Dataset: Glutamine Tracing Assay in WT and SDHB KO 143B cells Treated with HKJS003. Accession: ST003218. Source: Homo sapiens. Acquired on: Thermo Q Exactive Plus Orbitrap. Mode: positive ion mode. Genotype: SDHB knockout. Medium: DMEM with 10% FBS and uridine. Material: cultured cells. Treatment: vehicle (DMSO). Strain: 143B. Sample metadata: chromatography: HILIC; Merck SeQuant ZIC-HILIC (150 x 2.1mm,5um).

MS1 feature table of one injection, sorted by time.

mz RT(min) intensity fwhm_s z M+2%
95.086 0.07 6.3e4 13 - -
128.144 0.10 1.7e5 15 - -
126.128 0.10 1.5e5 12 - -
81.071 0.10 8.5e4 10 - -
124.112 0.10 7.7e4 12 - -
83.086 0.10 7.5e4 13 - -
110.097 0.10 2.5e4 10 - -
138.128 0.12 4.5e4 9 - -
192.175 0.15 2.7e4 13 - -
166.159 0.15 2.5e4 7 - -
118.091 0.17 3.7e4 6 - -
412.190 0.17 2.2e4 18 - -
126.078 0.20 2.4e4 16 - -
246.109 0.22 2.1e4 26 - -
168.113 0.27 2.5e4 7 - -
163.076 0.27 2.3e4 23 - -
105.045 0.29 8.8e4 15 - -
113.060 0.29 2.3e4 42 - -
104.071 0.32 2.4e5 16 - -
81.045 0.32 2.1e5 20 - -
230.175 0.32 2.2e4 16 - -
153.091 0.34 2.1e4 13 - -
118.091 0.37 4.0e4 6 - -
88.079 0.37 2.3e4 15 - -
167.118 0.39 2.3e4 50 - -
452.395 0.42 2.1e4 15 - -
72.081 0.44 2.1e5 20 - -
94.046 0.44 2.5e4 32 - -
168.102 0.46 2.6e4 91 - -
291.253 0.46 2.2e4 22 - -
373.121 0.49 3.0e4 94 - -
132.081 0.51 3.0e4 95 - -
130.154 0.54 8.1e4 32 - -
244.191 0.54 2.5e4 22 - -
149.060 0.54 2.4e4 31 - -
105.045 0.59 8.9e4 16 - -
659.513 0.59 3.7e4 47 - -
183.186 0.61 2.3e4 15 - -
138.103 0.61 2.3e4 37 - -
321.167 0.61 2.2e4 12 - -
160.097 0.61 2.2e4 13 - -
136.062 0.63 4.1e5 20 - -
319.055 0.63 2.9e4 25 - -
223.169 0.63 2.2e4 31 - -
150.078 0.66 2.7e4 97 - -
127.123 0.66 2.5e4 31 - -
168.113 0.68 2.3e4 19 - -
118.091 0.71 4.9e4 85 - -
208.133 0.71 3.1e4 26 - -
167.107 0.71 3.0e4 88 - -
138.055 0.71 2.7e4 44 - -
90.092 0.73 4.5e5 13 - -
104.071 0.73 3.0e5 23 - -
105.045 0.73 8.8e4 10 - -
222.112 0.73 2.9e4 23 - -
180.067 0.73 2.8e4 38 - -
203.184 0.73 2.7e4 34 - -
200.201 0.73 2.3e4 37 - -
327.201 0.73 2.2e4 10 - -
114.055 0.76 2.6e4 85 - -
230.175 0.76 2.4e4 37 - -
272.258 0.76 2.3e4 48 - -
180.138 0.76 2.2e4 53 - -
130.154 0.78 1.3e5 22 - -
118.082 0.78 4.6e4 39 - -
118.083 0.78 4.1e4 20 - -
476.324 0.78 2.6e4 9 - -
494.566 0.78 2.4e4 78 - -
235.181 0.78 2.3e4 23 - -
175.131 0.78 2.2e4 18 - -
136.062 0.81 4.5e5 9 - -
130.143 0.81 3.8e4 54 - -
152.017 0.81 3.3e4 92 - -
387.137 0.81 2.6e4 39 - -
244.191 0.81 2.3e4 18 - -
217.162 0.81 2.2e4 35 - -
510.358 0.81 2.1e4 38 - -
251.201 0.85 2.9e4 79 - -
184.079 0.85 2.2e4 18 - -
123.056 0.88 2.6e5 45 - -
81.045 0.88 2.3e5 35 - -
118.090 0.88 4.2e4 63 - -
569.501 0.88 2.7e4 61 - -
129.139 0.88 2.4e4 44 - -
200.165 0.88 2.1e4 31 - -
155.107 0.90 2.1e4 10 - -
130.145 0.95 4.9e4 29 - -
334.304 0.95 2.5e4 15 - -
130.154 0.98 1.7e5 48 - -
130.175 0.98 3.9e4 9 - -
305.269 0.98 2.5e4 60 - -
130.139 0.98 2.4e4 15 - -
130.207 1.00 2.9e4 57 - -
610.184 1.00 2.3e4 26 - -
101.060 1.00 2.3e4 18 - -
130.180 1.00 2.2e4 12 - -
160.076 1.00 2.1e4 19 - -
131.156 1.02 1.1e5 57 - -
251.185 1.02 2.7e4 19 - -
160.901 1.02 2.4e4 10 - -
130.163 1.05 1.5e5 29 - -
130.169 1.05 6.8e4 28 - -
130.148 1.05 4.5e4 26 - -
257.150 1.05 2.3e4 18 - -
150.113 1.07 2.2e4 32 - -
130.164 1.10 1.6e5 66 - -
343.131 1.10 2.8e4 75 - -
198.113 1.10 2.3e4 13 - -
105.045 1.12 7.9e4 23 - -
118.082 1.12 4.6e4 25 - -
130.173 1.12 3.0e4 45 - -
268.032 1.15 2.6e4 64 - -
188.129 1.15 2.5e4 19 - -
537.377 1.15 2.4e4 32 - -
130.155 1.17 1.2e5 13 - -
172.147 1.17 2.6e4 51 - -
119.049 1.17 2.3e4 18 - -
136.062 1.20 4.6e5 31 - -
105.045 1.22 8.2e4 10 - -
159.100 1.22 2.8e4 61 - -
74.099 1.24 4.3e4 18 - -
212.033 1.24 2.2e4 16 - -
86.097 1.27 3.6e5 38 - -
100.040 1.27 2.2e4 20 - -
166.098 1.27 2.2e4 10 - -
81.045 1.32 2.1e5 20 - -
121.088 1.32 3.2e4 67 - -
130.167 1.34 3.8e4 89 - -
279.101 1.34 2.3e4 22 - -
137.108 1.34 2.3e4 16 - -
92.037 1.37 2.1e5 22 - -
180.067 1.37 2.9e4 60 - -
205.086 1.37 2.4e4 38 - -
226.180 1.37 2.2e4 54 - -
175.090 1.37 2.2e4 23 - -
104.071 1.39 3.3e5 54 - -
124.059 1.39 2.9e4 32 - -
537.377 1.39 2.3e4 13 - -
105.045 1.42 8.4e4 12 - -
429.279 1.42 2.4e4 34 - -
114.092 1.44 2.1e5 16 - -
130.170 1.44 2.3e4 16 - -
168.138 1.44 2.3e4 25 - -
94.046 1.44 2.2e4 40 - -
202.108 1.44 2.2e4 31 - -
123.941 1.44 2.2e4 28 - -
136.062 1.46 4.5e5 13 - -
174.112 1.46 2.6e4 12 - -
92.037 1.49 2.0e5 7 - -
306.300 1.49 2.7e4 59 - -
81.070 1.49 2.4e4 22 - -
138.055 1.51 2.4e4 26 - -
192.122 1.51 2.2e4 28 - -
156.042 1.54 2.6e4 16 - -
198.186 1.54 2.3e4 18 - -
206.154 1.56 1.2e5 51 - -
148.994 1.56 4.0e4 76 - -
220.170 1.56 2.7e4 61 - -
537.396 1.56 2.5e4 47 - -
491.316 1.56 2.3e4 18 - -
140.127 1.56 2.1e4 19 - -
78.956 1.59 2.7e4 92 - -
417.377 1.59 2.3e4 25 - -
286.228 1.59 2.3e4 13 - -
208.063 1.59 2.3e4 13 - -
204.088 1.59 2.2e4 20 - -
600.468 1.61 2.8e4 35 - -
209.165 1.61 2.1e4 10 - -
238.200 1.63 3.8e4 35 - -
74.099 1.63 2.8e4 15 - -
659.514 1.63 2.5e4 19 - -
188.129 1.63 2.5e4 23 - -
153.091 1.63 2.4e4 18 - -
257.150 1.63 2.1e4 20 - -
319.055 1.66 3.4e4 48 - -
209.154 1.66 3.2e4 22 - -
205.137 1.66 2.4e4 66 - -
130.154 1.68 8.0e4 81 - -
118.082 1.68 4.5e4 29 - -
121.040 1.68 2.5e4 13 - -
72.045 1.68 2.5e4 13 - -
387.137 1.68 2.3e4 32 - -
130.155 1.71 8.7e4 16 - -
235.081 1.71 2.9e4 85 - -
393.298 1.71 2.4e4 61 - -
564.360 1.71 2.2e4 10 - -
442.125 1.71 2.1e4 18 - -
107.967 1.73 8.7e4 72 - -
182.191 1.73 4.4e4 22 - -
412.189 1.73 3.3e4 64 - -
222.112 1.73 3.2e4 47 - -
178.131 1.73 2.5e4 23 - -
790.589 1.73 2.3e4 53 - -
343.131 1.73 2.2e4 15 - -
237.196 1.76 2.4e5 44 - -
128.954 1.76 2.3e5 38 - -
131.165 1.76 4.4e4 15 - -
405.200 1.76 3.7e4 83 - -
152.107 1.76 3.1e4 54 - -
126.128 1.76 2.5e4 15 - -
160.097 1.76 2.2e4 15 - -
160.076 1.76 2.2e4 31 - -
157.989 1.78 1.2e5 12 - -
156.991 1.78 1.1e5 23 - -
73.077 1.78 1.1e5 6 - -
118.082 1.78 4.6e4 20 - -
184.181 1.78 2.9e4 23 - -
537.377 1.78 2.5e4 10 - -
105.074 1.78 2.4e4 15 - -
170.129 1.78 2.3e4 16 - -
314.325 1.78 2.3e4 18 - -
198.113 1.78 2.2e4 28 - -
129.139 1.81 3.8e4 13 - -
227.164 1.81 3.3e4 56 - -
163.076 1.81 2.5e4 26 - -
251.185 1.83 2.2e4 6 - -
385.274 1.88 4.5e5 9 1 -
838.560 1.88 4.4e5 9 1 -
792.576 1.88 3.9e5 6 1 -
520.356 1.88 3.3e5 7 1 -
311.258 1.88 2.2e5 7 - -
866.591 1.88 1.6e5 6 - -
884.544 1.88 1.1e5 7 - -
285.243 1.88 7.1e4 6 - -
387.290 1.88 6.0e4 7 - -
341.305 1.88 6.0e4 7 - -
821.532 1.88 5.9e4 6 - -
313.176 1.88 4.6e4 88 - -
747.517 1.88 4.3e4 7 - -
790.563 1.90 4.2e5 7 1 -
313.274 1.90 3.3e5 7 1 -
577.520 1.90 2.5e5 9 1 22
812.544 1.90 2.0e5 9 1 -
836.545 1.90 1.9e5 7 1 -
337.274 1.90 1.4e5 7 - -
605.551 1.90 1.3e5 7 1 -
492.324 1.90 1.2e5 7 - -
575.504 1.90 1.2e5 9 - -
885.548 1.90 1.2e5 9 - -
775.548 1.90 1.2e5 9 - -
814.561 1.90 1.0e5 10 - -
810.529 1.90 9.5e4 9 - -
475.298 1.90 8.6e4 6 - -
537.525 1.90 8.3e4 9 - -
130.164 1.90 7.8e4 23 - -
361.274 1.90 4.3e4 7 - -
325.274 1.90 3.5e4 7 - -
904.591 1.93 4.8e5 7 1 29
708.512 1.93 4.8e5 10 1 14
627.536 1.93 4.8e5 7 1 20
762.530 1.93 4.2e5 7 1 41
788.546 1.93 4.1e5 7 1 -
902.576 1.93 3.5e5 7 1 -
603.536 1.93 3.2e5 7 1 -
880.590 1.93 2.9e5 7 1 -
625.520 1.93 2.8e5 9 1 -
887.564 1.93 1.2e5 9 1 -
878.572 1.93 1.2e5 9 1 -
599.504 1.93 8.8e4 7 - -
835.534 1.93 5.6e4 6 - -
533.443 1.93 5.5e4 9 - -
364.342 1.93 5.4e4 6 - -
515.414 1.93 5.3e4 9 - -
768.553 1.95 4.4e5 12 1 -
748.527 1.95 4.1e5 9 1 -
750.544 1.95 3.7e5 9 1 -
740.523 1.95 2.5e5 7 1 -
752.559 1.95 2.4e5 13 1 -
87.510 1.95 1.8e5 17 - -
538.520 1.95 1.7e5 9 1 -
84.619 1.95 1.7e5 19 - -
776.554 1.95 1.5e5 9 1 -
882.601 1.95 1.5e5 13 1 -
722.511 1.95 1.4e5 10 1 -
536.505 1.95 1.3e5 7 - -
760.514 1.95 1.2e5 10 - -
71.086 1.95 1.1e5 7 - -
330.246 1.95 1.0e5 7 - -
520.510 1.95 9.3e4 9 - -
852.558 1.95 7.6e4 9 - -
854.570 1.98 4.0e5 12 1 -
856.585 1.98 3.7e5 13 1 -
167.034 1.98 2.4e5 7 - -
792.554 1.98 2.1e5 10 1 -
716.523 1.98 1.9e5 14 1 -
81.506 1.98 1.8e5 6 - -
113.133 1.98 1.7e5 10 - -
742.538 1.98 1.5e5 14 - -
121.029 1.98 1.4e5 12 - -
799.603 1.98 1.0e5 17 - -
738.506 1.98 8.7e4 7 - -
429.373 1.98 7.9e4 14 - -
804.554 2.00 4.4e5 12 1 -
818.605 2.00 3.5e5 14 1 -
79.841 2.00 2.2e5 7 - -
82.732 2.00 1.2e5 6 - -
89.618 2.00 1.0e5 12 - -
702.540 2.00 9.0e4 12 - -
828.553 2.00 8.2e4 12 - -
764.559 2.00 8.2e4 10 - -
822.599 2.00 7.8e4 12 - -
884.613 2.00 6.1e4 7 - -
820.621 2.02 4.7e5 16 1 -
754.538 2.02 3.9e5 14 1 -
770.568 2.02 2.6e5 14 1 -
87.176 2.02 2.6e5 14 - -
778.538 2.02 2.5e5 10 1 -
860.616 2.02 2.2e5 10 1 -
858.599 2.02 2.0e5 13 1 -
89.842 2.02 1.9e5 14 - -
862.632 2.02 1.4e5 17 1 -
800.578 2.02 1.2e5 13 - -
81.617 2.02 1.1e5 17 - -
92.509 2.02 9.9e4 10 - -
798.563 2.02 9.7e4 9 1 -
89.954 2.02 9.3e4 12 - -
372.243 2.02 9.2e4 10 - -
90.066 2.02 9.1e4 16 - -
228.196 2.02 8.7e4 26 - -
820.584 2.02 8.6e4 10 - -
740.558 2.02 8.6e4 19 - -
400.244 2.02 8.3e4 60 - -
88.289 2.02 6.1e4 7 - -
92.733 2.02 5.8e4 7 - -
87.511 2.05 4.4e5 17 - -
81.506 2.05 3.5e5 12 - -
84.397 2.05 3.1e5 14 - -
822.636 2.05 3.0e5 22 1 -
421.317 2.05 2.8e5 10 1 -
765.601 2.05 2.6e5 20 - -
776.581 2.05 2.2e5 12 1 38
87.398 2.05 2.1e5 12 - -
81.393 2.05 2.1e5 13 - -
738.575 2.05 1.8e5 14 1 -
84.732 2.05 1.7e5 22 - -
84.284 2.05 1.7e5 16 - -
86.952 2.05 1.5e5 13 - -
391.342 2.05 1.4e5 10 - -
369.352 2.05 1.2e5 20 - -
304.175 2.05 1.1e5 9 - -
79.953 2.05 1.1e5 14 - -
85.399 2.05 1.1e5 14 - -
81.171 2.05 1.0e5 10 - -
78.280 2.05 1.0e5 14 - -
824.581 2.05 9.8e4 9 1 -
87.622 2.05 8.4e4 13 - -
842.587 2.05 7.7e4 16 - -
791.578 2.05 7.7e4 9 - -
82.952 2.05 7.6e4 14 - -
85.842 2.05 7.4e4 14 - -
688.526 2.05 7.3e4 9 - -
85.622 2.05 7.1e4 10 - -
752.522 2.05 6.8e4 7 - -
802.592 2.05 6.8e4 10 - -
82.843 2.05 6.2e4 14 - -
84.061 2.05 6.2e4 6 - -
87.063 2.05 6.1e4 7 - -
824.615 2.05 5.9e4 9 - -
84.843 2.05 5.7e4 9 - -
690.543 2.07 3.9e5 14 1 -
720.551 2.07 2.2e5 17 1 -
84.508 2.07 2.2e5 22 - -
728.523 2.07 1.6e5 14 - -
796.583 2.07 1.3e5 22 1 -
98.985 2.07 1.3e5 20 - -
113.060 2.07 1.2e5 16 - -
692.523 2.07 1.2e5 16 1 -
326.305 2.07 1.1e5 7 - -
687.202 2.07 1.1e5 20 - -
453.300 2.07 1.1e5 6 - -
664.528 2.07 1.0e5 17 1 -
826.594 2.07 9.1e4 10 - -
291.253 2.07 8.6e4 10 - -
380.337 2.07 8.4e4 33 - -
702.507 2.07 8.1e4 9 - -
308.280 2.07 8.0e4 7 - -
436.400 2.07 7.8e4 7 - -
78.504 2.07 7.8e4 16 - -
415.212 2.07 7.5e4 7 - -
449.349 2.07 7.1e4 7 - -
690.508 2.07 7.1e4 10 - -
190.144 2.07 7.0e4 17 - -
246.152 2.10 2.1e5 9 - -
83.067 2.10 1.3e5 26 - -
759.603 2.10 1.2e5 10 - -
404.207 2.10 1.1e5 7 - -
432.238 2.10 1.1e5 9 - -
408.368 2.10 1.0e5 12 - -
294.228 2.10 9.7e4 6 - -
390.254 2.10 9.5e4 7 - -
325.216 2.10 8.6e4 7 - -
732.623 2.10 8.6e4 12 - -
85.846 2.10 8.3e4 20 - -
539.164 2.10 8.0e4 13 - -
756.589 2.10 7.8e4 19 - -
301.216 2.10 7.8e4 7 - -
95.086 2.10 7.7e4 32 - -
662.512 2.10 7.1e4 13 - -
728.558 2.10 4.6e4 10 - -
84.621 2.12 4.9e5 19 - -
